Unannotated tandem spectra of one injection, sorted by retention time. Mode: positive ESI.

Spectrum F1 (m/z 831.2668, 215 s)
407.0935	999
407.2726	39
407.3250	20
408.0966	180
408.1996	21
409.1082	23
447.1634	219
448.1612	52

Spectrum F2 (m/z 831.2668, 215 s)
245.0415	28
407.0928	999
407.3112	23
408.0968	210
409.0947	35
447.1609	199
448.1671	80

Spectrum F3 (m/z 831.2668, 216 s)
185.0372	24
245.0410	176
246.0427	39
385.1602	31
407.0922	999
407.4106	22
408.0958	158
409.0962	37
447.1621	203
448.1632	71

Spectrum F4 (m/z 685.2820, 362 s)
223.0788	168
225.0868	162
227.1070	412
229.1067	322
241.0876	499
259.1277	241
331.1528	558
423.2004	164
441.2050	392
451.1864	234
459.2187	228
463.0558	231
465.0788	771
469.1983	999
470.2029	367
487.2116	918
488.2119	416
649.2537	247

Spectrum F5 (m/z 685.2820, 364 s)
185.0972	264
199.1067	257
223.0721	498
225.0899	300
227.1047	999
229.1136	598
241.0922	979
243.0958	283
247.1266	275
253.0877	250
281.1128	246
331.1541	314
423.1927	312
441.1990	483
465.0822	471
469.1982	819
470.1950	251
487.2051	352

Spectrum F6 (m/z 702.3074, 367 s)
185.0908	209
199.1058	255
213.0879	175
223.0808	267
225.0911	172
227.1026	657
229.1145	364
241.0885	583
243.0991	212
255.1008	267
281.1169	213
423.1895	275
441.2043	418
451.1914	261
469.1978	999
470.1999	256
487.2057	688
488.2122	190

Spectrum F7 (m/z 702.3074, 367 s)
119.0837	396
143.0854	298
167.0843	572
185.0980	362
197.0927	306
199.1098	742
213.0882	453
213.1213	383
223.0731	628
225.0895	515
227.1028	853
229.1167	828
241.0926	999
242.0790	358
243.1072	330
423.1972	298
441.2002	351
469.2028	390

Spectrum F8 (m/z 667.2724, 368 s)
223.0777	111
225.0921	118
227.1026	377
229.1122	247
241.0886	416
242.0883	148
243.0977	150
245.1193	158
423.1942	137
441.2010	175
451.1907	293
469.1985	999
470.2023	232
487.2046	444
488.2125	208
631.2466	157
649.2563	249
650.2656	147

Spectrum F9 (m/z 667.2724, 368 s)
131.0829	315
167.0853	445
195.0822	321
197.0927	373
199.1087	593
223.0724	710
224.0822	388
225.0928	394
227.1050	999
229.0806	379
229.1192	643
239.1018	442
241.0869	912
259.1298	297
423.1928	357
441.2028	381
451.1865	429
469.2001	646

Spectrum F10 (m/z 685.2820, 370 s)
85.0272	417
199.1085	497
223.0692	353
225.0901	339
227.1074	999
229.1153	671
241.0922	999
243.1007	300
245.1158	294
255.1079	311
287.1250	410
331.1505	470
423.1911	560
441.1962	412
451.1978	297
469.1959	967
470.1963	283
487.2122	478

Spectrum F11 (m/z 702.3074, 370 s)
223.0697	208
227.1106	316
241.0935	215
243.0960	190
423.1906	142
441.2024	217
442.1988	125
451.1848	145
459.2011	142
469.1967	999
470.2115	197
487.2093	967
488.2058	397
505.2218	445
506.2258	214
631.2404	242
649.2557	388
667.2672	183

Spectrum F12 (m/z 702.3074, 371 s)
167.0858	316
183.1130	201
199.1133	232
223.0713	323
227.1060	999
229.1174	507
237.0824	206
241.0851	619
243.0994	377
245.1156	252
281.1114	212
395.1928	235
423.1919	447
441.2013	456
451.1943	242
469.1965	970
470.2053	254
487.2115	466

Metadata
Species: Sarcandra hainanensis
Instrument: 6520B Q-TOF LC/MS
Preparation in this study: Plant extract analysed by UPLC-MS/MS on an Agilent 6520B Q-TOF in positive mode, with separate acquisitions for precursor ranges 200-400, 400-600 and 600-1000.
Material: plant extract
Data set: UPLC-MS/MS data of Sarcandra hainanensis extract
